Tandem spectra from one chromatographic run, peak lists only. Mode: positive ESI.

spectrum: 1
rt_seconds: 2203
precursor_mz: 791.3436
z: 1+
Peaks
(184.0910, 100)
(315.3130, 35)
(775.5021, 17)
(85.9990, 10)
(314.1480, 8)
$$$$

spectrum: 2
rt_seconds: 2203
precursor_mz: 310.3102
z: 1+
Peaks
(100.9890, 100)
(58.9911, 52)
(57.0400, 33)
(97.0720, 33)
(69.0610, 29)
(275.2630, 23)
(265.0991, 21)
(80.9250, 18)
(123.0930, 17)
(59.9830, 15)
(135.0370, 15)
(111.0881, 14)
(94.9960, 13)
(149.1100, 13)
$$$$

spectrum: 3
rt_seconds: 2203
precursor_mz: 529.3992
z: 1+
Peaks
(184.0850, 100)
(104.0691, 71)
(369.3780, 24)
(185.0491, 23)
(512.4161, 18)
(105.0270, 15)
(355.3040, 8)
(127.0121, 7)
(123.0280, 7)
(56.9361, 4)
(80.9160, 4)
$$$$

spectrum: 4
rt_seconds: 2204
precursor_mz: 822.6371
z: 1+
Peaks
(184.1140, 100)
(765.4800, 16)
(641.6070, 14)
(86.0600, 5)
$$$$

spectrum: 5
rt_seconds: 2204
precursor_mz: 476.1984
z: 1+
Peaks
(142.0341, 100)
(372.1470, 43)
(301.1030, 41)
(227.0490, 40)
(301.9710, 35)
(241.0380, 33)
(223.1070, 30)
(88.0730, 29)
(225.0830, 28)
(240.0090, 28)
(298.1170, 26)
(226.2240, 26)
(241.9310, 26)
(224.0880, 26)
$$$$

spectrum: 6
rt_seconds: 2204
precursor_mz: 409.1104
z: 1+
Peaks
(229.0491, 100)
(271.0680, 73)
(95.1041, 23)
(112.9321, 18)
(123.0450, 18)
(352.6671, 18)
(382.9491, 18)
(139.1431, 17)
(69.0190, 15)
(83.0910, 15)
(380.3620, 15)
(384.7150, 13)
(261.1671, 13)
(81.0070, 12)
$$$$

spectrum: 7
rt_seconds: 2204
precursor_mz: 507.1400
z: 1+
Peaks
(122.9700, 100)
(381.6581, 54)
(123.9930, 36)
(382.0701, 26)
(412.0361, 25)
(424.1400, 17)
(466.0460, 14)
(104.0900, 13)
(353.8221, 12)
(423.6990, 11)
(334.9931, 10)
(490.5210, 8)
(426.3450, 8)
(83.1010, 7)
$$$$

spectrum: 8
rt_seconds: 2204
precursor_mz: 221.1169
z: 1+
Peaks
(91.0940, 100)
(72.9781, 89)
(92.0440, 55)
(74.0031, 41)
(87.0350, 15)
(180.0190, 13)
(194.0150, 10)
(176.0390, 9)
(161.9270, 9)
(138.0860, 7)
(96.1030, 7)
(95.0390, 6)
(204.2170, 5)
(165.8420, 5)
$$$$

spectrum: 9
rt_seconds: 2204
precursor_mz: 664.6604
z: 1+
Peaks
(496.3520, 100)
(552.3480, 91)
(608.4460, 47)
(495.2881, 39)
(540.9011, 29)
(622.8831, 24)
(440.2170, 20)
(551.3580, 20)
(456.8451, 18)
(414.6990, 18)
(498.9070, 15)
(471.7540, 13)
(513.9970, 12)
(513.6661, 12)
$$$$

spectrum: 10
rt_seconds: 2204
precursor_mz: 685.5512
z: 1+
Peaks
(570.5510, 100)
(184.1430, 17)
(358.9490, 13)
(355.0530, 9)
(149.0981, 9)
(355.9130, 8)
(221.1041, 7)
(360.0770, 7)
(430.3250, 6)
(502.5610, 6)
(72.9520, 5)
(429.9890, 5)
(69.0221, 5)
(411.3711, 5)
$$$$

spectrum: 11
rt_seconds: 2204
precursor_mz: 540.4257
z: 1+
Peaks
(340.2350, 100)
(283.1551, 18)
(89.1160, 12)
(300.9660, 11)
(123.1340, 9)
(487.2910, 8)
(335.3811, 7)
(419.0670, 7)
(285.1601, 7)
(133.1250, 7)
(101.9811, 7)
(340.7681, 7)
(486.8740, 5)
(298.9890, 5)
$$$$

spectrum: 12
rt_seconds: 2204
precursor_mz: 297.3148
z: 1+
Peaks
(227.0181, 100)
(54.9530, 47)
(224.9861, 36)
(57.0250, 30)
(91.0201, 27)
(283.0190, 26)
(72.9921, 20)
(97.1240, 17)
(82.9970, 16)
(281.0000, 15)
(69.0660, 15)
(225.9830, 14)
(110.9030, 12)
(71.0761, 12)
$$$$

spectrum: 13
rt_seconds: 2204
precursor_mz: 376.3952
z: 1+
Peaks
(341.3600, 100)
(147.1251, 72)
(171.1590, 67)
(148.9981, 56)
(99.0081, 44)
(215.0171, 42)
(81.0531, 41)
(97.1310, 38)
(302.1320, 37)
(175.2141, 37)
(267.1600, 35)
(75.0870, 33)
(123.0940, 32)
(57.0040, 32)
$$$$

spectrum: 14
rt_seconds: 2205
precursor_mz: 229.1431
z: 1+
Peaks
(100.0400, 100)
(68.9980, 23)
(114.1220, 18)
(54.9161, 11)
(88.0350, 11)
(115.1070, 11)
(109.0881, 6)
(108.0460, 6)
(73.0510, 6)
(151.0310, 6)
(95.0490, 5)
(97.0590, 4)
$$$$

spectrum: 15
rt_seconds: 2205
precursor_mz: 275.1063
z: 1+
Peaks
(104.9700, 100)
(197.0550, 53)
(257.1340, 40)
(123.0750, 32)
(109.0171, 14)
(201.0741, 13)
(215.0581, 13)
(71.0330, 11)
(165.0140, 11)
(69.0251, 11)
(161.0381, 11)
(97.1121, 11)
(149.1270, 10)
(111.0280, 10)
$$$$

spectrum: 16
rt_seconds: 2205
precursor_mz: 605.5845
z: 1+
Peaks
(571.5731, 100)
(347.3510, 96)
(300.2860, 42)
(346.3700, 32)
(299.0840, 20)
(95.0870, 19)
(109.1171, 17)
(523.0380, 16)
(572.0000, 15)
(266.1511, 14)
(346.0560, 14)
(282.9610, 12)
(80.9481, 12)
(112.1501, 11)
$$$$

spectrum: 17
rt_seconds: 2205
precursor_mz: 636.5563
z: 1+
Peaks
(636.5620, 100)
(618.6440, 98)
(601.5870, 77)
(339.2300, 73)
(337.2970, 59)
(512.9540, 52)
(264.2361, 49)
(470.7640, 35)
(356.7360, 34)
(511.7630, 26)
(268.1660, 26)
(83.0220, 24)
(496.8781, 24)
(109.0830, 23)
$$$$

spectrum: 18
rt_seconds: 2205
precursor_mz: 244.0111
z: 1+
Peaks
(83.0591, 100)
(72.9540, 20)
(159.9140, 10)
(215.8681, 8)
(188.0510, 5)
$$$$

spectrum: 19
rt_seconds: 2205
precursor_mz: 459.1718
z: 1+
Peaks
(383.3080, 100)
(225.0981, 88)
(159.0210, 72)
(300.0270, 68)
(226.0730, 63)
(167.0170, 61)
(148.9780, 57)
(239.0980, 53)
(240.0180, 52)
(222.0681, 50)
(221.1340, 47)
(298.9401, 44)
(296.0581, 36)
(91.0130, 29)
$$$$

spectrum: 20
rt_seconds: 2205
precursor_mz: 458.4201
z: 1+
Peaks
(308.2970, 100)
(127.0721, 85)
(203.1060, 61)
(180.9991, 51)
(199.1640, 33)
(88.0791, 25)
(109.1130, 24)
(101.9930, 17)
(153.0360, 15)
(139.0951, 11)
(311.1481, 11)
(73.9881, 10)
(369.2110, 9)
(88.9840, 9)
$$$$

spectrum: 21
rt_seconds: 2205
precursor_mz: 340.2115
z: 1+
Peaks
(56.9841, 100)
(249.0630, 54)
(69.0321, 42)
(100.0120, 40)
(277.1470, 40)
(210.0780, 40)
(83.1050, 38)
(182.0840, 32)
(58.9560, 32)
(149.1240, 30)
(71.0370, 29)
(220.8670, 28)
(283.2020, 27)
(165.0601, 27)
$$$$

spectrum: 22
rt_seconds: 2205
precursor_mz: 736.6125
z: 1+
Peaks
(184.0441, 100)
(229.0611, 62)
(449.3150, 53)
(185.0610, 31)
(551.3190, 30)
(607.4790, 23)
(186.0760, 19)
(212.9970, 14)
(495.5500, 13)
(495.1480, 13)
(196.9671, 12)
(701.6640, 11)
(510.9090, 11)
(74.1010, 10)
$$$$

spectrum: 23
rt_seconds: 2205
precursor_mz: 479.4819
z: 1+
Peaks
(141.9870, 100)
(223.0851, 27)
(372.0280, 25)
(149.0600, 25)
(461.2200, 17)
(227.1060, 17)
(88.0710, 17)
(56.9350, 16)
(97.0780, 15)
(298.1400, 13)
(240.9481, 13)
(334.8390, 13)
(167.1620, 12)
(300.0070, 12)
$$$$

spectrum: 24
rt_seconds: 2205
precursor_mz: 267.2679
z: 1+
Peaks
(56.9040, 100)
(151.0531, 21)
(95.0340, 21)
(123.0660, 19)
(149.0740, 19)
(97.0580, 18)
(109.1021, 17)
(165.0981, 16)
(69.0500, 16)
(133.1050, 15)
(107.0660, 15)
(98.9461, 15)
(121.0561, 14)
(249.0300, 13)
$$$$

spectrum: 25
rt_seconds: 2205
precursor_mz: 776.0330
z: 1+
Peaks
(510.9690, 100)
(578.9670, 55)
(716.0370, 52)
(426.7661, 50)
(468.9190, 45)
(514.8420, 42)
(483.9280, 39)
(384.8030, 39)
(542.9530, 36)
(606.0040, 30)
(441.7210, 22)
(592.0571, 18)
(400.8100, 16)
(316.3520, 16)
$$$$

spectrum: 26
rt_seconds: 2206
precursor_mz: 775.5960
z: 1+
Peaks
(315.3240, 100)
(592.6010, 87)
(314.3541, 74)
(775.5891, 69)
(184.0590, 62)
(716.4860, 51)
(146.9171, 45)
(570.5750, 33)
(86.0170, 18)
(510.9311, 12)
(651.6500, 10)
(185.1531, 10)
(578.9390, 7)
(314.9380, 7)
$$$$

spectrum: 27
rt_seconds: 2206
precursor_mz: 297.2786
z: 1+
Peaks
(227.0211, 100)
(57.0210, 30)
(225.0850, 27)
(73.0470, 23)
(54.9371, 22)
(90.9870, 21)
(229.0060, 20)
(226.0180, 18)
(282.9771, 17)
(80.9880, 16)
(97.1291, 16)
(280.9910, 15)
(69.0211, 15)
(85.0330, 13)
$$$$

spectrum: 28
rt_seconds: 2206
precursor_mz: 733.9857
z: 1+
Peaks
(184.0110, 100)
(543.1340, 23)
(510.8770, 17)
(511.3000, 17)
(468.8511, 17)
(656.1390, 12)
(356.7490, 10)
(385.4341, 9)
(185.0790, 8)
(441.7750, 8)
(423.7620, 7)
(514.9720, 7)
(483.6630, 7)
(469.3560, 7)
$$$$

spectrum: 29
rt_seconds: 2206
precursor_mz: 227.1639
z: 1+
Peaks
(54.9030, 100)
(82.9420, 65)
(72.9690, 24)
(100.0621, 8)
(209.0991, 5)
(69.0260, 5)
(56.9811, 5)
(95.1000, 4)
(121.0900, 4)
$$$$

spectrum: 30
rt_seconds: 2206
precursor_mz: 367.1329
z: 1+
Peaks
(101.0751, 100)
(198.0121, 54)
(197.0750, 53)
(58.9920, 24)
(353.7561, 20)
(56.9500, 9)
(73.9940, 9)
(306.2061, 8)
(309.1561, 8)
(308.1060, 8)
(244.8990, 8)
(184.8611, 7)
(59.9400, 7)
(111.0160, 7)
$$$$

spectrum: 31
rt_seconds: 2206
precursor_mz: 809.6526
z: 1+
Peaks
(184.0341, 100)
(626.5910, 22)
(185.0630, 15)
(750.5541, 15)
(146.9430, 7)
(86.0591, 6)
$$$$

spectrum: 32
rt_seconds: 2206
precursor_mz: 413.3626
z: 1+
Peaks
(301.1500, 100)
(70.9820, 67)
(111.0120, 51)
(395.1771, 36)
(128.9650, 31)
(84.9830, 30)
(56.9470, 28)
(74.0841, 27)
(395.6811, 26)
(295.2130, 25)
(171.0791, 23)
(102.0460, 23)
(188.8950, 21)
(114.9971, 20)
$$$$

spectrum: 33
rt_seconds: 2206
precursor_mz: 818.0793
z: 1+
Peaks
(184.1210, 100)
(185.1300, 25)
(384.7700, 22)
(186.0041, 10)
(553.0650, 10)
(86.0971, 8)
(510.8260, 7)
(294.8720, 6)
(87.0630, 6)
(538.0800, 6)
(461.7610, 6)
(483.7090, 5)
(413.2110, 5)
(584.7680, 5)
$$$$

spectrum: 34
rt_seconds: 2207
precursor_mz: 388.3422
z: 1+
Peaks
(129.0280, 100)
(110.9820, 75)
(146.9940, 63)
(101.0320, 29)
(57.0020, 18)
(355.0680, 18)
(285.0740, 12)
(228.1130, 9)
(226.0100, 7)
(227.1300, 6)
(73.9840, 6)
(91.0540, 6)
(223.0780, 5)
(247.0530, 5)
$$$$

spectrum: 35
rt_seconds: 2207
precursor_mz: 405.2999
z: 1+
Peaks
(71.0280, 100)
(148.9310, 79)
(227.1150, 52)
(228.1140, 52)
(57.0270, 38)
(240.9350, 35)
(363.4180, 30)
(387.1710, 29)
(223.9651, 29)
(345.0661, 29)
(298.1680, 28)
(222.8690, 28)
(239.9900, 27)
(81.0211, 25)
$$$$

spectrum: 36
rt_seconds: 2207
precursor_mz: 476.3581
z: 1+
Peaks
(239.0840, 100)
(224.9940, 91)
(298.9450, 86)
(369.1190, 83)
(221.0641, 76)
(295.1641, 75)
(148.9800, 49)
(166.9931, 45)
(381.2810, 24)
(281.0381, 17)
(313.0701, 16)
(227.0401, 15)
(73.0191, 12)
(354.9810, 8)
$$$$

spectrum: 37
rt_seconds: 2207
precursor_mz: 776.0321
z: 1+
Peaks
(512.8990, 100)
(717.9990, 56)
(544.9900, 55)
(428.7480, 54)
(386.7210, 51)
(580.8450, 46)
(470.9561, 45)
(516.8381, 39)
(593.8950, 38)
(608.0920, 30)
(581.2291, 20)
(427.8521, 19)
(485.8830, 18)
(401.7080, 18)
$$$$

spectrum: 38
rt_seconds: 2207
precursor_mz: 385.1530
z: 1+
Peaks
(226.9380, 100)
(223.0980, 44)
(224.9621, 44)
(225.9630, 38)
(358.8420, 34)
(239.1150, 33)
(240.9241, 30)
(149.0681, 29)
(301.0930, 23)
(228.9880, 22)
(90.9810, 21)
(299.0040, 19)
(221.0291, 18)
(73.0210, 17)
$$$$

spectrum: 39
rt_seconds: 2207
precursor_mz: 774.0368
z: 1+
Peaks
(183.9990, 100)
(221.0721, 74)
(239.1320, 61)
(299.1140, 57)
(225.0810, 49)
(713.1330, 35)
(240.1210, 32)
(465.8451, 32)
(602.9980, 29)
(222.0350, 28)
(370.0121, 27)
(226.0741, 27)
(507.9481, 26)
(148.8860, 23)
$$$$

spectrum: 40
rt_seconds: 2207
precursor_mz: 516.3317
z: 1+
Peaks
(119.1580, 100)
(355.3310, 85)
(327.2671, 44)
(415.0961, 31)
(127.0520, 26)
(398.4420, 17)
(499.4420, 16)
(73.9491, 16)
(403.2090, 15)
(109.0341, 15)
(454.1521, 15)
(87.9040, 14)
(366.2160, 14)
(277.2260, 12)
$$$$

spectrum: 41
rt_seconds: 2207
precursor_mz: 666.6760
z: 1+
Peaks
(649.7300, 100)
(631.8650, 9)
(650.3210, 8)
(285.3200, 6)
(317.2531, 5)
(383.3290, 5)
(370.3850, 5)
(266.2480, 5)
(555.2520, 5)
(316.3841, 4)
$$$$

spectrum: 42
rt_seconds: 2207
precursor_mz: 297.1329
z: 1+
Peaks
(227.0070, 100)
(225.1040, 36)
(91.0610, 29)
(225.9621, 23)
(283.0280, 22)
(81.0220, 19)
(280.9101, 17)
(56.9600, 17)
(69.0051, 16)
(83.0160, 14)
(97.0171, 14)
(229.0290, 13)
(85.1100, 12)
(72.9700, 12)
$$$$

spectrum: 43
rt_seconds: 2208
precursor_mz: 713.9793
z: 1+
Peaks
(496.5001, 100)
(524.4291, 73)
(468.4240, 67)
(509.0010, 62)
(467.4670, 55)
(440.3010, 53)
(439.3410, 47)
(576.8810, 41)
(382.8290, 36)
(495.4450, 33)
(466.7680, 32)
(424.7570, 28)
(439.8030, 25)
(603.9271, 24)
$$$$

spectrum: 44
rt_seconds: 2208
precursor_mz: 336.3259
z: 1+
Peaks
(81.0350, 100)
(123.0540, 84)
(109.0300, 65)
(148.9090, 52)
(96.9810, 46)
(56.9660, 43)
(184.0361, 42)
(95.0050, 40)
(136.9821, 40)
(69.0641, 40)
(89.0831, 35)
(319.0700, 34)
(318.1520, 33)
(83.0620, 31)
$$$$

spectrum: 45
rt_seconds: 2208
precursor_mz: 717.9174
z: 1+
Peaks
(512.8610, 100)
(470.8100, 91)
(386.7291, 69)
(607.9611, 65)
(184.0680, 63)
(580.9390, 52)
(428.9730, 48)
(427.6640, 43)
(384.7541, 38)
(485.9010, 36)
(524.1091, 36)
(516.6981, 35)
(401.8770, 35)
(400.7540, 34)
$$$$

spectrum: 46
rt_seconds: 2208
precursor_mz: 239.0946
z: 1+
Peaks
(222.1491, 100)
(158.0830, 44)
(91.0220, 39)
(57.0460, 34)
(73.0170, 33)
(184.1021, 27)
(195.0291, 26)
(69.0010, 23)
(198.1561, 21)
(111.0180, 21)
(94.9930, 19)
(180.1210, 18)
(151.0760, 17)
(96.9450, 17)
$$$$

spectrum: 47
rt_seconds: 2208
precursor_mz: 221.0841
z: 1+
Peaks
(148.9200, 100)
(73.0460, 22)
(91.1280, 18)
(93.0471, 12)
(177.0191, 10)
(208.8710, 9)
(56.9740, 8)
(75.0220, 8)
(121.0910, 5)
(95.0480, 4)
(162.9711, 4)
$$$$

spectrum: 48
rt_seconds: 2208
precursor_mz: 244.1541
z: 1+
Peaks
(83.0710, 100)
(55.0010, 72)
(159.9790, 24)
(72.9790, 22)
(216.0540, 13)
(226.1310, 10)
(188.0970, 8)
(112.0430, 6)
(56.9191, 5)
(141.0401, 4)
(169.8430, 4)
(114.0031, 4)
(161.8510, 4)
$$$$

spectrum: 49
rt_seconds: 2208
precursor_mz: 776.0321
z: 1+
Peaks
(513.8721, 100)
(719.0490, 85)
(471.9110, 85)
(517.7581, 62)
(486.7570, 59)
(609.1780, 55)
(545.9750, 52)
(512.9370, 43)
(428.8990, 41)
(358.7030, 40)
(529.8110, 38)
(470.8250, 34)
(528.9470, 34)
(581.7250, 32)
$$$$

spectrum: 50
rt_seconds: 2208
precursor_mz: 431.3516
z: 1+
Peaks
(361.0100, 100)
(167.0100, 84)
(148.9420, 25)
(150.9870, 24)
(123.0280, 22)
(165.0781, 22)
(73.0430, 22)
(360.1050, 20)
(90.9600, 19)
(71.0590, 19)
(193.0801, 18)
(133.0650, 18)
(207.0620, 18)
(359.0640, 17)
$$$$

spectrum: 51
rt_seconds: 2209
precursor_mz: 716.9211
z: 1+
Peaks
(385.7310, 100)
(469.9011, 83)
(511.9831, 82)
(427.6710, 63)
(579.9570, 59)
(484.8900, 48)
(607.0360, 47)
(515.9130, 45)
(426.8240, 35)
(543.9200, 26)
(384.7770, 23)
(565.9510, 22)
(442.9020, 21)
(564.9421, 19)
$$$$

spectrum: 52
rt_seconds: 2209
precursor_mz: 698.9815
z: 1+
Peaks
(239.0580, 100)
(224.9471, 64)
(221.0571, 56)
(295.0201, 53)
(299.1660, 40)
(296.1490, 38)
(300.0660, 33)
(148.9910, 28)
(226.0621, 27)
(222.1461, 26)
(532.8600, 24)
(240.2111, 20)
(635.0140, 20)
(370.1650, 19)
$$$$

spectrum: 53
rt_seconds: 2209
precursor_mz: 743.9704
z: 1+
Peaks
(538.8970, 100)
(620.8410, 50)
(511.7721, 48)
(496.8180, 41)
(454.8370, 40)
(384.7750, 25)
(412.6500, 21)
(427.7850, 16)
(578.7430, 16)
(525.9301, 14)
(469.9020, 14)
(426.7730, 10)
(399.7300, 10)
(512.2800, 9)
$$$$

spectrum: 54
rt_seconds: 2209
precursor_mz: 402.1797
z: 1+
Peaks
(99.0220, 100)
(226.0000, 52)
(225.0770, 42)
(296.1670, 39)
(100.0851, 32)
(240.0461, 31)
(239.0730, 24)
(222.0391, 22)
(314.0960, 20)
(221.0511, 18)
(299.8570, 15)
(149.0540, 12)
(171.1720, 11)
(168.0450, 10)
$$$$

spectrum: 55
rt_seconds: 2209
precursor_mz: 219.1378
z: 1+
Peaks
(100.0540, 100)
(156.0520, 39)
(112.0220, 20)
(174.0961, 15)
(111.0520, 14)
(54.9770, 10)
(101.0910, 9)
(84.0470, 9)
(83.0730, 8)
(154.9110, 8)
(129.0210, 5)
(44.9271, 5)
(102.0550, 5)
(130.0721, 4)
$$$$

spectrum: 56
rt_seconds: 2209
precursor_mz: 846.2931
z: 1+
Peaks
(299.0360, 100)
(238.9680, 75)
(225.0251, 74)
(221.0310, 65)
(295.0830, 47)
(369.1251, 43)
(148.9271, 39)
(184.0260, 39)
(166.9180, 24)
(286.1721, 19)
(663.5120, 18)
(605.2191, 12)
(301.2431, 9)
(313.0050, 9)
$$$$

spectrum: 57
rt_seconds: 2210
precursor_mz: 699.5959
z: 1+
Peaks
(239.0660, 100)
(105.0540, 88)
(299.0590, 79)
(225.0040, 68)
(240.1370, 65)
(295.1470, 62)
(221.1210, 58)
(226.0200, 58)
(222.0801, 56)
(300.0570, 48)
(370.1040, 40)
(296.0840, 37)
(71.0640, 34)
(149.0030, 34)
$$$$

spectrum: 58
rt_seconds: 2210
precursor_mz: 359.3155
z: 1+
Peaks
(99.0660, 100)
(100.0510, 37)
(270.1720, 20)
(57.0200, 17)
(341.2100, 13)
(95.0461, 9)
(97.1321, 8)
(85.0751, 8)
(80.9840, 8)
(82.9830, 8)
(177.1450, 7)
(69.0900, 6)
(111.0350, 6)
(72.9700, 6)
$$$$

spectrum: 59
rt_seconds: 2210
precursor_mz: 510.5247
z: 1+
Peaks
(384.8510, 100)
(356.7660, 100)
(426.7031, 85)
(398.7790, 68)
(384.4650, 44)
(385.2440, 40)
(223.1900, 37)
(104.0820, 23)
(184.0401, 20)
(219.2601, 19)
(97.0520, 16)
(468.7450, 16)
(205.1210, 15)
(95.0760, 15)
$$$$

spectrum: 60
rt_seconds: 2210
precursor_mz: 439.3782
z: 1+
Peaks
(383.0951, 100)
(327.0981, 86)
(95.1250, 18)
(57.0020, 18)
(379.2130, 18)
(71.0260, 16)
(85.0531, 9)
(155.1021, 8)
(183.0450, 8)
(83.0400, 8)
(109.1070, 7)
(81.0070, 7)
(421.4370, 6)
(121.1011, 5)
$$$$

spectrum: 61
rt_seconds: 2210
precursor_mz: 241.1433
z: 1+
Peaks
(56.9580, 100)
(69.0411, 79)
(82.9891, 56)
(97.1190, 50)
(54.9271, 46)
(223.1531, 46)
(109.0321, 38)
(105.0240, 37)
(184.9580, 35)
(157.1190, 34)
(81.0470, 29)
(95.0510, 28)
(70.9971, 28)
(107.1080, 27)
$$$$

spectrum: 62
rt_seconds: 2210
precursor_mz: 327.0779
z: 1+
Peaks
(238.9980, 100)
(221.0820, 69)
(225.0370, 36)
(98.9490, 18)
(72.9621, 11)
(234.0380, 8)
(56.9660, 7)
(152.9721, 6)
(109.1400, 6)
(90.9701, 5)
(282.2811, 4)
(227.2180, 4)
$$$$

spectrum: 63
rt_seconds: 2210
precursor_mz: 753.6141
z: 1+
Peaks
(184.0681, 100)
(185.0630, 26)
(186.0500, 14)
(570.5400, 10)
$$$$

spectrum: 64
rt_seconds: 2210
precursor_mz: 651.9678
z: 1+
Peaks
(552.0430, 100)
(509.8710, 58)
(425.7491, 54)
(383.7690, 42)
(524.9980, 42)
(468.0180, 40)
(265.2601, 27)
(583.9540, 26)
(440.7971, 16)
(483.1301, 15)
(524.6390, 13)
(633.7650, 13)
(399.8040, 11)
(355.6650, 10)
$$$$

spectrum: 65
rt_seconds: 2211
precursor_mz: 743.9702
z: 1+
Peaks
(184.0510, 100)
(539.9920, 61)
(621.9360, 54)
(512.9370, 32)
(497.8900, 26)
(620.9120, 24)
(511.6990, 19)
(413.6810, 19)
(512.5670, 19)
(455.7820, 19)
(579.8830, 18)
(470.5470, 17)
(621.5671, 14)
(538.8520, 12)
$$$$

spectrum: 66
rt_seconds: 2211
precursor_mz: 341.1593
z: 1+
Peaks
(73.0350, 100)
(90.9601, 91)
(99.1181, 88)
(325.0001, 38)
(56.9880, 20)
(54.9221, 14)
(85.0601, 14)
(71.0220, 8)
(68.9890, 8)
(93.0500, 7)
(109.0041, 6)
(81.0771, 5)
(95.0040, 5)
(284.9561, 4)
$$$$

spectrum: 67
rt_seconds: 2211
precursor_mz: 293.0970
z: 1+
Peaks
(123.0461, 100)
(101.0461, 71)
(148.9760, 28)
(197.0030, 16)
(58.9500, 11)
(56.9050, 10)
(233.1811, 9)
(97.0400, 7)
(135.1390, 7)
(95.0570, 7)
(181.1690, 6)
(177.1130, 6)
(121.1030, 6)
(71.0550, 6)
$$$$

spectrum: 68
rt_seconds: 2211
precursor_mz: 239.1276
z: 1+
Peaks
(221.0871, 100)
(91.0120, 58)
(89.0940, 43)
(105.0171, 42)
(72.9780, 33)
(57.0111, 33)
(123.0420, 24)
(95.1070, 19)
(69.0800, 17)
(133.0520, 17)
(81.0970, 16)
(109.0820, 16)
(119.1020, 15)
(163.0191, 14)
$$$$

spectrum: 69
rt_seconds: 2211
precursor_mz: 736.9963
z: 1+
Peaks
(619.7560, 100)
(384.7180, 76)
(658.7661, 56)
(184.1590, 45)
(552.6600, 44)
(468.8221, 39)
(511.1510, 36)
(553.0450, 31)
(228.9731, 29)
(426.7401, 28)
(525.8540, 27)
(384.3060, 27)
(102.1250, 25)
(484.1540, 24)
$$$$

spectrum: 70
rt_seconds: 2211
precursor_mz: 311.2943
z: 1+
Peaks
(239.0100, 100)
(221.1481, 84)
(224.9610, 41)
(72.9810, 16)
(91.0240, 16)
(56.9730, 11)
(83.0060, 8)
(226.9671, 7)
(69.0030, 7)
(71.0830, 6)
(111.1490, 5)
(109.0511, 4)
(101.0910, 4)
(97.1180, 4)
$$$$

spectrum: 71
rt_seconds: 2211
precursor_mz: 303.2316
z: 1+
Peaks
(99.0000, 100)
(95.0210, 52)
(257.0440, 45)
(135.1030, 45)
(109.0120, 43)
(100.0110, 42)
(285.2740, 38)
(121.1241, 37)
(123.1290, 30)
(68.9450, 28)
(56.9140, 28)
(147.1871, 25)
(97.0610, 24)
(161.1240, 23)
$$$$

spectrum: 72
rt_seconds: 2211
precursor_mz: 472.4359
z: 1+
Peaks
(231.1420, 100)
(102.1400, 76)
(356.7440, 60)
(149.0461, 31)
(127.1680, 29)
(213.0081, 23)
(71.0391, 18)
(184.1541, 16)
(454.2940, 16)
(383.2220, 16)
(401.2410, 15)
(357.8200, 14)
(374.7440, 13)
(455.1741, 13)
$$$$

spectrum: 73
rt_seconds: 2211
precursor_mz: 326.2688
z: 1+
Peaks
(242.0740, 100)
(58.9361, 68)
(121.0160, 34)
(57.0380, 33)
(70.9130, 27)
(87.9040, 27)
(183.0510, 26)
(165.0760, 15)
(89.0731, 12)
(117.1090, 12)
(94.9420, 11)
(61.9240, 9)
(245.1950, 9)
(308.0161, 8)
$$$$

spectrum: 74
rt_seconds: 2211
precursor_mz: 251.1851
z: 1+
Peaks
(58.9290, 100)
(235.1431, 72)
(196.0571, 69)
(56.9590, 52)
(59.9950, 37)
(101.0421, 28)
(234.0341, 28)
(149.9310, 25)
(224.0240, 25)
(149.0170, 24)
(151.0770, 18)
(163.1300, 18)
(192.2080, 16)
(98.9880, 15)
$$$$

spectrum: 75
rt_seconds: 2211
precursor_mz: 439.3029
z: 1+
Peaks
(383.1740, 100)
(327.0910, 97)
(95.0641, 20)
(379.3850, 17)
(71.0670, 13)
(85.0850, 11)
(109.1431, 6)
(83.1050, 5)
(80.9350, 5)
(211.2500, 4)
$$$$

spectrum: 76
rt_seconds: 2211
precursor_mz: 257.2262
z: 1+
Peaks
(57.0430, 100)
(142.0900, 62)
(54.9521, 55)
(183.0411, 50)
(108.0400, 48)
(201.1760, 47)
(136.0900, 42)
(68.9410, 40)
(81.0601, 37)
(95.0731, 34)
(85.0530, 30)
(83.0540, 28)
(175.1980, 28)
(215.1100, 26)
$$$$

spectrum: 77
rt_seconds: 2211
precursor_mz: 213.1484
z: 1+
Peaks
(69.0461, 100)
(99.0571, 67)
(56.9610, 59)
(54.9260, 42)
(141.0630, 40)
(96.9970, 39)
(126.0011, 39)
(157.0060, 29)
(110.9901, 27)
(109.1120, 21)
(129.1390, 19)
(73.0010, 19)
(81.0490, 18)
(152.9921, 17)
$$$$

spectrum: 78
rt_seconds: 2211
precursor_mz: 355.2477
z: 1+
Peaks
(285.9001, 100)
(72.9311, 60)
(91.0441, 56)
(285.0400, 47)
(56.9170, 34)
(249.1091, 21)
(92.0230, 18)
(70.9721, 17)
(268.1960, 14)
(73.9930, 14)
(286.3120, 13)
(338.2370, 12)
(250.1871, 10)
(135.1690, 9)
$$$$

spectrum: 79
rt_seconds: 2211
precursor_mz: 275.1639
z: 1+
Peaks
(105.0041, 100)
(197.0560, 46)
(257.2190, 25)
(122.9840, 21)
(109.0531, 20)
(56.9930, 17)
(149.0620, 16)
(94.9210, 11)
(215.0760, 11)
(165.0300, 10)
(217.0870, 10)
(147.0000, 9)
(81.0630, 9)
(70.9810, 9)
$$$$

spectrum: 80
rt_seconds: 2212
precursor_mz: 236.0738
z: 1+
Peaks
(218.9480, 100)
(141.0101, 42)
(94.9800, 37)
(56.9161, 34)
(104.0161, 26)
(180.0590, 22)
(133.1570, 18)
(55.9330, 17)
(105.0030, 16)
(58.0500, 12)
(76.9980, 10)
(179.0361, 9)
(58.9531, 9)
(134.8650, 7)
$$$$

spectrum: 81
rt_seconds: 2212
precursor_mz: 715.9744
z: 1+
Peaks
(510.9360, 100)
(384.8020, 96)
(426.8231, 93)
(468.9050, 81)
(578.9630, 70)
(606.0400, 49)
(514.8231, 43)
(399.7250, 43)
(542.9720, 41)
(483.8810, 41)
(441.8240, 37)
(591.8950, 29)
(356.9720, 25)
(564.7820, 24)
$$$$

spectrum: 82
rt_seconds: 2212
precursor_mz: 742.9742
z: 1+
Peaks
(537.9650, 100)
(619.8840, 97)
(510.8740, 83)
(453.8100, 45)
(426.6880, 39)
(495.8430, 38)
(411.6740, 38)
(524.9520, 29)
(467.9560, 29)
(183.9990, 22)
(383.7270, 18)
(577.7620, 14)
(425.7711, 12)
(468.9710, 11)
$$$$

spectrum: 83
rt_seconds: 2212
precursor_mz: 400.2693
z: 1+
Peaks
(400.2750, 100)
(267.1960, 95)
(57.0260, 94)
(249.1550, 84)
(101.0670, 72)
(277.2610, 71)
(88.0570, 62)
(110.9470, 46)
(199.1720, 40)
(71.0551, 31)
(239.1141, 24)
(54.9160, 24)
(295.1400, 23)
(149.1910, 21)
$$$$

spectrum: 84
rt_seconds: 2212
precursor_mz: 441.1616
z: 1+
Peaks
(99.0070, 100)
(352.1330, 31)
(356.6840, 7)
(159.0051, 4)
(370.7970, 4)
$$$$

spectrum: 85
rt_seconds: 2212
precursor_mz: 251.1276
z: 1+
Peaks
(58.9351, 100)
(251.1280, 53)
(149.0080, 32)
(98.9921, 22)
(233.0270, 17)
(56.9641, 13)
(95.0640, 10)
(153.0501, 9)
(120.0530, 6)
(175.0350, 5)
(163.0051, 5)
(135.0881, 5)
(109.1130, 5)
(191.2220, 5)
$$$$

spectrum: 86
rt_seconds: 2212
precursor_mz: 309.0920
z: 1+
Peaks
(58.9361, 100)
(122.9550, 34)
(56.9681, 20)
(213.0381, 7)
(249.1360, 6)
(117.0570, 6)
$$$$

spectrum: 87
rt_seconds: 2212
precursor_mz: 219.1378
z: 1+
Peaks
(94.9810, 100)
(96.0701, 71)
(140.9560, 30)
(141.9660, 28)
(105.0410, 19)
(106.0720, 15)
(77.0251, 13)
(77.9741, 13)
(177.9210, 8)
(205.0041, 5)
(160.0251, 5)
(204.0690, 5)
(174.2200, 4)
$$$$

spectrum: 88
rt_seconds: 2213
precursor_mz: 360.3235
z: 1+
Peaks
(128.9500, 100)
(185.1530, 88)
(57.0580, 75)
(109.1121, 73)
(95.0340, 66)
(301.0301, 64)
(81.0500, 64)
(343.2131, 56)
(188.9661, 54)
(93.1200, 53)
(163.9351, 51)
(115.0240, 40)
(162.9581, 39)
(147.1130, 38)
$$$$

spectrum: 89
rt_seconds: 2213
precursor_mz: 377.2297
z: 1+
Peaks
(336.1350, 100)
(102.1080, 63)
(105.0820, 37)
(185.1060, 29)
(360.2131, 25)
(179.0220, 24)
(273.3100, 14)
(361.2240, 14)
(335.1421, 13)
(99.9741, 13)
(300.2710, 12)
(273.9980, 11)
(56.8960, 11)
(332.2520, 11)
$$$$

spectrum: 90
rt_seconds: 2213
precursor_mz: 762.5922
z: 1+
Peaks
(184.1500, 100)
(185.1210, 28)
(186.0280, 10)
$$$$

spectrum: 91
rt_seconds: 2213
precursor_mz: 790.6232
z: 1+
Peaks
(184.0421, 100)
(185.0831, 23)
(185.9930, 11)
(519.5120, 10)
(731.5161, 5)
$$$$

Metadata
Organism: Homo sapiens
Acquired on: Orbitrap Eclipse
Study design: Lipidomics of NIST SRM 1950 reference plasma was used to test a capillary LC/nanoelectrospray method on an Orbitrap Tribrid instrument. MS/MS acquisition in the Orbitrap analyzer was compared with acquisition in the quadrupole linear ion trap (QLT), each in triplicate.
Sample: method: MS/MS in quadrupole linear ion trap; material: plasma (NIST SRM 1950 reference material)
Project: Maximizing MS/MS Acquisition for Lipidomics Using Capillary Separation and Orbitrap Tribrid Mass Spectrometer
Repository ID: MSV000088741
